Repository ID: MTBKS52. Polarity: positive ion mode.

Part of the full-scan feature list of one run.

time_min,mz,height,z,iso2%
4.91,403.145,1.3e1,-,-
4.92,578.146,3.6e1,-,-
4.93,175.145,1.7e1,-,-
4.93,569.171,1.5e1,-,-
4.94,111.020,3.5e1,-,-
4.95,225.075,4.4e1,-,-
4.96,789.139,1.7e1,-,-
4.96,712.247,3.4e1,-,-
4.96,100.508,1.3e1,-,-
4.97,355.120,4.3e1,-,-
4.98,186.954,3.4e1,-,-
4.98,112.957,1.3e1,-,-
4.99,700.187,4.6e1,-,-
5.01,625.179,2.1e1,-,-
5.01,128.952,5.5e1,-,-
5.01,594.267,3.1e1,-,-
5.01,110.019,1.7e1,-,-
5.02,565.140,2.1e1,-,-
5.02,115.967,1.5e1,-,-
5.03,493.132,3.6e1,-,-
5.03,661.170,2.9e1,-,-
5.04,569.306,4.3e1,2,-
5.06,610.188,7.7e1,-,-
5.06,141.962,4.5e1,-,-
5.07,128.950,5.8e1,-,-
5.07,559.152,2.6e1,-,-
5.07,589.196,2.3e1,-,-
5.08,509.135,7.5e1,-,-
5.10,163.060,2.9e1,-,-
5.11,442.226,5.4e1,-,-
5.11,425.198,2.4e1,-,-
5.11,177.053,1.9e1,-,-
5.11,159.964,1.7e1,-,-
5.12,145.048,2.0e1,-,-
5.12,763.178,3.0e1,-,-
5.12,795.113,2.5e1,-,-
5.12,127.039,2.0e1,-,-
5.14,352.067,1.4e1,-,-
5.16,141.958,3.9e1,-,-
5.16,393.203,3.1e1,-,-
